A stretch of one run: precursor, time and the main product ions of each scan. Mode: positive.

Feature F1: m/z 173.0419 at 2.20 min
# Dominant (>50%)
155.029
# Major (15-50%)
104.009	128.014	173.042
# Minor (4-15%)
105.007	145.042	156.032

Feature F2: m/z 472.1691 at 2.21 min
# Dominant (>50%)
295.112
# Major (15-50%)
160.012	296.116
# Minor (4-15%)
113.999	122.043	164.041	191.056	229.042	257.039	351.088

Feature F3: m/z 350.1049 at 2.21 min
# Dominant (>50%)
160.012
# Major (15-50%)
113.999
# Minor (4-15%)
122.034	123.042	161.015	191.056
# Trace (<4%)
115.001	158.051	162.009

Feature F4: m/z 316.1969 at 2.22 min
# Dominant (>50%)
102.051	110.031	122.034	123.042
# Major (15-50%)
105.030	132.009	144.014	253.092	281.086	314.158

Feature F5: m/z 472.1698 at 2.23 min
# Dominant (>50%)
295.113
# Major (15-50%)
122.044	160.012	296.116
# Minor (4-15%)
104.030	113.998	164.040	183.013	191.056	229.043

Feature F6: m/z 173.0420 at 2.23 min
# Dominant (>50%)
155.029
# Major (15-50%)
104.009	128.014	173.042
# Minor (4-15%)
105.008	145.043	156.032
# Trace (<4%)
95.008	129.018

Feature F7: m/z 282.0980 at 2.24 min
# Dominant (>50%)
123.042	124.050
# Major (15-50%)
110.032	253.092
# Minor (4-15%)
111.035	122.035	137.048	144.015	204.088	221.117

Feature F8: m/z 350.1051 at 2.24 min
# Dominant (>50%)
160.012
# Major (15-50%)
113.999
# Minor (4-15%)
123.042	191.056
# Trace (<4%)
122.034	141.997	161.016	162.009

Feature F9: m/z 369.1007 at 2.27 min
# Dominant (>50%)
128.017	160.012
# Major (15-50%)
107.009	113.999	174.029	193.071	279.101
# Minor (4-15%)
99.998	123.043	229.042

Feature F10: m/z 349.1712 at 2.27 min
# Dominant (>50%)
349.172
# Major (15-50%)
113.999	160.012
# Trace (<4%)
123.044	161.015	191.056	347.156

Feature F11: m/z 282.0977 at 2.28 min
# Dominant (>50%)
123.042	124.050
# Major (15-50%)
110.032
# Minor (4-15%)
122.034	137.048	144.015	204.088	221.116	253.093	280.208

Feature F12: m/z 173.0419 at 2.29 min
# Dominant (>50%)
155.029
# Major (15-50%)
104.009	128.013	173.042
# Minor (4-15%)
105.008	129.016	145.043	156.032

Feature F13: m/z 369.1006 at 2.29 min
# Dominant (>50%)
128.017	160.012
# Major (15-50%)
107.009	113.999	174.029	193.071	279.099
# Minor (4-15%)
86.982	129.020	146.031

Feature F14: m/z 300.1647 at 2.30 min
# Dominant (>50%)
93.027	95.043	107.045	130.014
# Major (15-50%)
81.024	83.999	91.012	102.014	123.042	148.027

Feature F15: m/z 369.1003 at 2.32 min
# Dominant (>50%)
128.017	160.012
# Major (15-50%)
107.009	113.998	174.030	193.071	279.099
# Minor (4-15%)
86.982	89.016	99.998

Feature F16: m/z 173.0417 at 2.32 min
# Dominant (>50%)
155.029
# Major (15-50%)
104.009	128.013	173.042
# Minor (4-15%)
105.009	145.042	156.032
# Trace (<4%)
129.017

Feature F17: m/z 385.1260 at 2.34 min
# Dominant (>50%)
253.092	281.089
# Major (15-50%)
110.032	282.093	314.072
# Minor (4-15%)
122.034	123.042	251.076	254.095	315.077

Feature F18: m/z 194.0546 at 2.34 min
# Dominant (>50%)
95.007	105.004	107.009
# Major (15-50%)
76.993	79.008	85.008
# Minor (4-15%)
91.011	106.008	130.030	192.075

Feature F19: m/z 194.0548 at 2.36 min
# Dominant (>50%)
95.007	105.004	107.009
# Major (15-50%)
76.992	79.008	91.011
# Minor (4-15%)
85.008	105.029	106.008	108.012

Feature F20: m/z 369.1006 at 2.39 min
# Dominant (>50%)
128.017	160.012
# Major (15-50%)
113.999	174.030	193.071	279.099
# Minor (4-15%)
86.982	99.998	107.009	325.107

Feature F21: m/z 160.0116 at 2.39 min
# Dominant (>50%)
113.999
# Major (15-50%)
86.982
# Minor (4-15%)
70.017	91.013	105.028	106.025	115.017	115.996	132.032	143.038

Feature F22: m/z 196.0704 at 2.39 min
# Dominant (>50%)
95.007	105.004	107.009
# Major (15-50%)
76.992	79.009	85.008
# Minor (4-15%)
105.029	106.007	108.013	178.058

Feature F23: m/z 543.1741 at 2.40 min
# Dominant (>50%)
140.037	160.012
# Major (15-50%)
106.025	110.021	164.040	176.063	201.041	259.052	333.077	367.139

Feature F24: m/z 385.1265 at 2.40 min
# Dominant (>50%)
122.034	281.089
# Major (15-50%)
123.041	253.092	385.128
# Minor (4-15%)
106.025	110.032	160.013	167.064	314.072

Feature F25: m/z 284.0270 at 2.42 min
# Dominant (>50%)
104.942	106.958	138.936
# Major (15-50%)
117.953	166.936
# Minor (4-15%)
72.963	96.882	123.042	148.922	220.990

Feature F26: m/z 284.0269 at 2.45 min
# Dominant (>50%)
104.942	106.958	138.936
# Major (15-50%)
93.027	110.031	117.952	123.043	124.047	135.045	166.935

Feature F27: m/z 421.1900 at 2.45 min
# Dominant (>50%)
249.114
# Major (15-50%)
122.034	123.042	124.049	221.116	250.118
# Minor (4-15%)
106.026	110.031	160.012	263.127

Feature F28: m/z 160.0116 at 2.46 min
# Dominant (>50%)
113.999
# Major (15-50%)
86.983	91.011	105.031	115.017	129.035
# Minor (4-15%)
79.008	84.966	106.023	131.052

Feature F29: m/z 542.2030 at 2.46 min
# Dominant (>50%)
106.025	160.012	193.071	333.077	539.301
# Major (15-50%)
148.043	173.042	201.041	259.052	367.139

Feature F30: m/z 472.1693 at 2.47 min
# Dominant (>50%)
295.113
# Major (15-50%)
160.012	296.116
# Minor (4-15%)
104.030	113.999	122.044	164.040	191.055	229.042	257.040

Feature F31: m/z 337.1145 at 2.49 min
# Dominant (>50%)
106.025	160.012
# Major (15-50%)
113.999	335.107
# Minor (4-15%)
128.017	134.025	161.014	174.029	201.041	293.081

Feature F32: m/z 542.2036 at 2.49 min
# Dominant (>50%)
106.025	160.012
# Major (15-50%)
122.034	140.036	148.043	173.042	174.028	191.057	333.078	539.299

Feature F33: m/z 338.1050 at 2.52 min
# Dominant (>50%)
160.012
# Major (15-50%)
106.025	113.999
# Minor (4-15%)
86.983	107.028	128.017	134.025	161.015
# Trace (<4%)
162.009	174.030

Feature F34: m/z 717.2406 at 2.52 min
# Dominant (>50%)
160.012	324.124
# Major (15-50%)
106.025	174.030	191.058	279.098	307.096	325.112	333.077	514.209

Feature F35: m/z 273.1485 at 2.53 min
# Dominant (>50%)
273.149
# Major (15-50%)
102.014	116.032	214.156
# Minor (4-15%)
84.000	84.984	119.048	160.045	162.047	271.133

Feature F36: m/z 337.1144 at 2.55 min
# Dominant (>50%)
106.025	160.012
# Major (15-50%)
113.999	134.025	174.030	335.106
# Minor (4-15%)
128.017	175.058	201.041	307.099

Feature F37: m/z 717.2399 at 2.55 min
# Dominant (>50%)
160.012	174.029	324.123
# Major (15-50%)
106.025	191.058	295.113	307.097	325.110	333.077	369.102

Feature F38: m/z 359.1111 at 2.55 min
# Dominant (>50%)
160.012
# Major (15-50%)
106.025	113.999	174.028	201.041	333.077
# Minor (4-15%)
128.017	173.042	175.058	324.122

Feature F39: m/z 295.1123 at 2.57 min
# Dominant (>50%)
107.009
# Major (15-50%)
91.010	109.025	119.049	131.050	133.067	135.044	145.069	159.047	164.040

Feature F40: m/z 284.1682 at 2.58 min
# Dominant (>50%)
81.024
# Major (15-50%)
79.008	84.000	95.043	102.014	130.014	137.098	148.028
# Minor (4-15%)
82.029	123.043

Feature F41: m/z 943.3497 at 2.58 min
# Dominant (>50%)
295.113
# Major (15-50%)
102.998	160.012	296.116	325.107	333.077	369.101	472.170	528.190
# Minor (4-15%)
313.126

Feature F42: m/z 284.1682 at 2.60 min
# Dominant (>50%)
81.024
# Major (15-50%)
84.000	95.043	102.014	130.014	148.028
# Minor (4-15%)
69.021	79.008	82.028	137.098

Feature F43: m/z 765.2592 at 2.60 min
# Dominant (>50%)
160.012	325.108	369.101
# Major (15-50%)
174.030	193.071	279.099	326.111
# Minor (4-15%)
295.113	351.089	370.104

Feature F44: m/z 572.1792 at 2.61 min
# Dominant (>50%)
160.012	174.029	325.108
# Major (15-50%)
106.025	128.017	201.041	265.079	279.099	333.078	369.101

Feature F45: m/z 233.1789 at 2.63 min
# Dominant (>50%)
151.091	233.179
# Major (15-50%)
68.996
# Minor (4-15%)
83.040	119.048	129.033	152.094
# Trace (<4%)
91.011

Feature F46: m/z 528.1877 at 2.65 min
# Dominant (>50%)
106.025	128.017	174.030
# Major (15-50%)
132.009	264.095	265.079	292.092	310.104	350.105	528.189

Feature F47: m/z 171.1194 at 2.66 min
# Dominant (>50%)
71.997
# Major (15-50%)
83.040	89.027	171.121
# Minor (4-15%)
73.001	104.009	115.015	129.032	147.058	155.029

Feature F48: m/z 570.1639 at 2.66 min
# Dominant (>50%)
106.025	149.038	160.012	174.029	265.078	333.077
# Major (15-50%)
128.017	201.041	259.052	350.105

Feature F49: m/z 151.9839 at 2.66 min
# Dominant (>50%)
123.984	151.985
# Major (15-50%)
80.004	96.969	108.972	118.999
# Minor (4-15%)
64.989	92.008	106.026	133.970

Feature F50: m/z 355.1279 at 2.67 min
# Dominant (>50%)
106.025	132.009	160.012
# Major (15-50%)
113.998	134.026	265.080
# Minor (4-15%)
128.017	151.042	173.043	174.027

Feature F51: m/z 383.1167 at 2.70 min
# Dominant (>50%)
160.012
# Major (15-50%)
113.999	124.998	137.000	229.042
# Minor (4-15%)
161.015	174.029	183.013	211.029	257.040

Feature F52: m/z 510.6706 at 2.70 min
# Dominant (>50%)
160.012
# Major (15-50%)
106.025	113.998	255.094	333.077
# Minor (4-15%)
148.009	201.041	259.053	320.092	508.316

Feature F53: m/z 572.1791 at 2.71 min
# Dominant (>50%)
106.025	160.012	174.029	265.078	310.104	333.077
# Major (15-50%)
128.017	201.041	259.052	293.077

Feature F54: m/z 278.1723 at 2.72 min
# Dominant (>50%)
105.030	117.032	191.059	205.076	218.085	233.110
# Major (15-50%)
91.011	155.054	179.057	278.173

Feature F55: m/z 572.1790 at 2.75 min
# Dominant (>50%)
106.025	160.012	174.029	265.079	278.173	333.076
# Major (15-50%)
128.016	201.039	259.053	310.105

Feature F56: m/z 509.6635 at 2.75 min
# Dominant (>50%)
160.012
# Major (15-50%)
106.025	113.998	320.092
# Minor (4-15%)
161.015	201.040	255.093	278.173	304.092	333.077

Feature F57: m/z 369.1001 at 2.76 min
# Dominant (>50%)
128.017	160.012
# Major (15-50%)
106.025	107.009	113.999	147.048	161.066	174.030	187.086	193.071

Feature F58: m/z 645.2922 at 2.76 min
# Dominant (>50%)
373.129
# Major (15-50%)
278.172	313.103	374.132
# Minor (4-15%)
341.101
# Trace (<4%)
279.176	314.107	375.135

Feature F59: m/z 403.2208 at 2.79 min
# Dominant (>50%)
331.196	403.222
# Major (15-50%)
332.200
# Minor (4-15%)
123.043	301.212	401.208
# Trace (<4%)
106.025	119.048	160.013

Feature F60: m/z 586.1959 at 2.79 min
# Dominant (>50%)
160.012	333.077
# Major (15-50%)
106.025	173.042	201.040	259.052	265.078	278.173	310.104	334.080

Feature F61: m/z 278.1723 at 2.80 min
# Dominant (>50%)
105.030	117.032	191.059	205.076	218.086	233.110
# Major (15-50%)
91.011	155.053	179.057	278.173

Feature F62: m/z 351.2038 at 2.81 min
# Dominant (>50%)
109.062	135.046	143.027	189.039	217.037	304.093
# Major (15-50%)
106.025	107.046	137.062	171.026

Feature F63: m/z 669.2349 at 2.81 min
# Dominant (>50%)
160.012	304.093	333.077	492.183
# Major (15-50%)
161.062	174.030	217.038	324.123	383.119	493.187

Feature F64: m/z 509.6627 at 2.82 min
# Dominant (>50%)
160.012
# Major (15-50%)
113.998	320.093
# Minor (4-15%)
106.025	161.015	162.007	201.040	259.053	333.077	453.153

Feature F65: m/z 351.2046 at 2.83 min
# Dominant (>50%)
143.027	189.039	217.037	304.093
# Major (15-50%)
109.062	116.011	135.046	171.026	233.168	305.096

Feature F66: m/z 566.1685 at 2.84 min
# Dominant (>50%)
304.093
# Major (15-50%)
174.030	217.037	305.096
# Minor (4-15%)
128.017	160.012	189.039	191.058	259.052	333.077

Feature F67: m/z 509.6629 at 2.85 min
# Dominant (>50%)
160.012
# Major (15-50%)
113.999	320.092
# Minor (4-15%)
106.025	161.015	161.040	162.009	201.040	259.053	333.078

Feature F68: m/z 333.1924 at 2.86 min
# Dominant (>50%)
151.043
# Major (15-50%)
107.046	135.045	189.100
# Minor (4-15%)
119.048	123.044	147.048	152.047	175.083	190.108

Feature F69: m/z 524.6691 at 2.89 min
# Dominant (>50%)
160.012
# Major (15-50%)
106.025	113.999	259.052	333.078
# Minor (4-15%)
191.056	201.041	217.039	304.093	334.081

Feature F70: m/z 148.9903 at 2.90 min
# Dominant (>50%)
120.993	148.990
# Major (15-50%)
64.989	91.012	92.990	111.004	122.003
# Minor (4-15%)
105.029	108.970	123.986

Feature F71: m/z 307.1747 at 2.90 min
# Dominant (>50%)
151.043	161.065	177.063
# Major (15-50%)
123.044	131.050	187.085	189.064	189.101	201.101	207.113

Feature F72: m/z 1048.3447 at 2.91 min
# Dominant (>50%)
333.077	571.229	730.267
# Major (15-50%)
160.012	540.187	543.233	572.233	889.308	890.312	1048.345

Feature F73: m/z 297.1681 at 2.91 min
# Dominant (>50%)
105.030	123.044	131.050	133.065	145.068	148.991	157.070	159.086
# Major (15-50%)
107.045	236.134

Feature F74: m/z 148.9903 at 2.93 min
# Dominant (>50%)
120.993	148.991
# Major (15-50%)
64.989	108.972	111.006
# Minor (4-15%)
92.008	92.991	105.031	121.996	123.984

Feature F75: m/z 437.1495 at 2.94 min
# Dominant (>50%)
160.012
# Major (15-50%)
106.025	113.998	175.058	201.040	259.052	333.077	435.228
# Minor (4-15%)
173.042	215.058

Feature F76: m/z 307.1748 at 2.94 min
# Dominant (>50%)
105.030	119.047	123.044	131.050	133.066	149.063	151.043	161.066	177.062	189.100

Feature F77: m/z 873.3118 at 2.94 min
# Dominant (>50%)
333.077
# Major (15-50%)
106.025	160.012	215.057	334.082	382.177	405.147	540.190	555.235	714.273

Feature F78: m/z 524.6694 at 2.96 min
# Dominant (>50%)
160.012
# Major (15-50%)
106.025	113.999	259.052	333.077
# Minor (4-15%)
161.015	191.055	201.041	208.083	334.080

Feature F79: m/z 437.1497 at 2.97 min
# Dominant (>50%)
160.012
# Major (15-50%)
106.025	113.999	175.058	259.052	333.077
# Minor (4-15%)
173.042	187.060	201.040	215.058

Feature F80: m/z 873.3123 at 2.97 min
# Dominant (>50%)
333.077
# Major (15-50%)
106.025	160.012	175.058	334.080	382.177	405.146	540.187	555.233	714.273

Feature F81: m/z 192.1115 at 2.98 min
# Dominant (>50%)
119.012
# Major (15-50%)
91.011	109.025
# Minor (4-15%)
120.017	192.112
# Trace (<4%)
92.014	118.028

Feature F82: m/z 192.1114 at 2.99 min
# Dominant (>50%)
91.011	119.012
# Minor (4-15%)
109.025	120.017	192.112
# Trace (<4%)
92.014	118.027

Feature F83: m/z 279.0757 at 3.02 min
# Dominant (>50%)
201.021	219.034	279.076
# Minor (4-15%)
173.023	202.025	220.037

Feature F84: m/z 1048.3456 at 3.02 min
# Dominant (>50%)
333.078	571.229	730.267	889.308
# Major (15-50%)
106.025	160.012	540.189	543.232	572.232	1048.345

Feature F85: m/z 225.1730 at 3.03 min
# Dominant (>50%)
143.084	225.174
# Major (15-50%)
83.040	100.071	107.009	135.046
# Minor (4-15%)
60.990	95.006	144.086	148.990

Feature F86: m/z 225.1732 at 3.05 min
# Dominant (>50%)
143.084	225.174
# Major (15-50%)
83.041	100.071	107.010	135.045
# Minor (4-15%)
60.990	95.006	144.088	148.990

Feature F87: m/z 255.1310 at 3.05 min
# Dominant (>50%)
210.103
# Major (15-50%)
106.025	121.052	160.045
# Minor (4-15%)
87.978	132.046	133.042	194.071	195.078	211.107

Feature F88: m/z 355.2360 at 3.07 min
# Dominant (>50%)
133.030	135.046	149.064	175.083	307.194
# Major (15-50%)
133.051	161.065	267.141	281.158	353.203

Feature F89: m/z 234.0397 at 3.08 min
# Dominant (>50%)
71.025
# Major (15-50%)
70.017	124.075	151.001	206.042
# Minor (4-15%)
82.020	101.998	105.030	125.083	159.085

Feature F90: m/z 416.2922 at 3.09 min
# Dominant (>50%)
109.061	171.087	199.086
# Major (15-50%)
119.048	121.027	133.029	135.046	147.047	161.065	175.083

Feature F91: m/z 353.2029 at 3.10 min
# Dominant (>50%)
307.195
# Major (15-50%)
109.062	121.064	123.079	135.083	147.084	149.100	161.102	257.207	353.202

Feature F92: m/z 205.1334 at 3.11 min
# Dominant (>50%)
147.048	163.081
# Major (15-50%)
121.027	146.040	161.065
# Minor (4-15%)
91.011	105.030	107.009	119.047	205.132

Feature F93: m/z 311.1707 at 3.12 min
# Dominant (>50%)
135.046	209.093
# Major (15-50%)
147.047	153.023	191.080	237.091
# Minor (4-15%)
119.047	123.043	210.096	223.111

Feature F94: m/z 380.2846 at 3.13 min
# Dominant (>50%)
162.097	190.097
# Major (15-50%)
109.062	119.048	171.108	173.042	203.116	244.136	281.173	378.219

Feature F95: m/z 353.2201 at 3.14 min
# Dominant (>50%)
135.046	191.080
# Major (15-50%)
121.027	133.051	147.047	149.063	161.065	173.068	235.112	267.140

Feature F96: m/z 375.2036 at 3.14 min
# Dominant (>50%)
375.204
# Major (15-50%)
343.068
# Minor (4-15%)
127.001	156.044	157.031	290.133	344.073	373.118
# Trace (<4%)
111.002	358.093

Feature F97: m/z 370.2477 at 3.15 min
# Dominant (>50%)
268.245
# Major (15-50%)
135.046	191.080	235.112	267.141	269.249	343.069
# Minor (4-15%)
149.064	161.065	173.067

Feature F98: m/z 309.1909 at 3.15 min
# Dominant (>50%)
135.046	147.048
# Major (15-50%)
107.009	119.048	149.064	165.061	173.067	191.080	209.093	223.110

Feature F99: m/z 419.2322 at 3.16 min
# Dominant (>50%)
419.232
# Minor (4-15%)
112.011	142.026	155.036	171.034	334.162
# Trace (<4%)
127.000	145.068	200.077	366.155

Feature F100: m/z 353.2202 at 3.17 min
# Dominant (>50%)
135.046	191.081
# Major (15-50%)
89.016	121.028	133.051	147.048	149.064	161.066	173.067	267.141

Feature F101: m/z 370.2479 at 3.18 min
# Dominant (>50%)
268.245
# Major (15-50%)
191.080
# Minor (4-15%)
123.044	135.045	147.046	149.064	161.066	235.112	267.141	269.249

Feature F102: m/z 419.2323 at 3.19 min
# Dominant (>50%)
145.068	419.233
# Major (15-50%)
105.029	119.048	173.068
# Minor (4-15%)
109.062	142.026	171.034	191.082	201.100

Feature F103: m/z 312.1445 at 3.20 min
# Dominant (>50%)
91.011
# Minor (4-15%)
92.015	95.044	109.061	121.064	123.043	123.081	135.082	176.043	204.077

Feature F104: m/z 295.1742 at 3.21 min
# Dominant (>50%)
133.066	137.025	147.084	165.025	175.083	193.097	221.094
# Major (15-50%)
119.048	123.007	179.078

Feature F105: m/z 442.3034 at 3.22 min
# Dominant (>50%)
265.139	343.193
# Major (15-50%)
109.063	119.049	143.052	145.067	157.070	165.061	171.088	266.143

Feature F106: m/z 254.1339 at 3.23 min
# Dominant (>50%)
122.023
# Major (15-50%)
67.005	79.008	91.011	104.993	133.066	254.134
# Minor (4-15%)
109.061	121.064	149.100

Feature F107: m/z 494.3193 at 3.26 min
# Dominant (>50%)
184.046
# Major (15-50%)
104.067
# Minor (4-15%)
86.052	124.963	185.049	311.244	494.320
# Trace (<4%)
476.308

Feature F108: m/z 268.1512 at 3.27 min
# Dominant (>50%)
136.041
# Major (15-50%)
91.011	93.027	104.993	105.029	119.012	119.047	268.153
# Minor (4-15%)
133.066	147.085

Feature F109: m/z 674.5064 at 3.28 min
# Dominant (>50%)
117.053	175.104
# Major (15-50%)
115.038	160.011	233.153	333.078	335.204	359.209	361.221	387.205

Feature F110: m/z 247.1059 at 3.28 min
# Dominant (>50%)
165.018
# Major (15-50%)
91.012	202.054
# Minor (4-15%)
105.029	119.048	147.083	203.059	204.065	231.056	247.106

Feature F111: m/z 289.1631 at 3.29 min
# Dominant (>50%)
243.153
# Major (15-50%)
213.103	244.157	271.152
# Minor (4-15%)
145.068	173.067	185.105	200.131	201.065	228.128

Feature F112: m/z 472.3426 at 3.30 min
# Dominant (>50%)
103.035
# Minor (4-15%)
87.000	89.016	101.055	104.039	119.033	163.103	175.104
# Trace (<4%)
107.030

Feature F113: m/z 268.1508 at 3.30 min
# Dominant (>50%)
81.025	105.030	107.045	109.061	122.023	133.066	173.067
# Major (15-50%)
67.006	136.041	147.084

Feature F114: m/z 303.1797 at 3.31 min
# Dominant (>50%)
165.948
# Major (15-50%)
95.043	105.030	109.062	133.066	143.052	145.068	147.084	159.086	300.974

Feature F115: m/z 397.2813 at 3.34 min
# Dominant (>50%)
103.035	296.279
# Minor (4-15%)
87.000	101.055	104.039	119.033	175.103	297.282

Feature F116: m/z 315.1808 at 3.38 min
# Dominant (>50%)
187.084
# Major (15-50%)
171.051	199.086	213.103
# Minor (4-15%)
145.031	147.047	157.034	188.088	227.121	315.180

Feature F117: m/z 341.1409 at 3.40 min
# Dominant (>50%)
91.011	105.029	109.062	123.043	147.083	168.071
# Major (15-50%)
95.044	123.079	133.065	283.248

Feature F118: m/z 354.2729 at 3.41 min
# Dominant (>50%)
103.035
# Major (15-50%)
87.000
# Minor (4-15%)
89.016	101.055	104.039	119.032	163.103
# Trace (<4%)
107.030

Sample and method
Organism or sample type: Pseudo-nitzschia multistriata
MS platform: impact HD
Material: culture supernatant (exometabolome)
Extract: methanol; C18 solid phase extraction
Study: Pseudo-nitzschia multistriata
Tags: Pseudo-nitzschia, Natural Products, Endometabolome, Exometabolome
MassIVE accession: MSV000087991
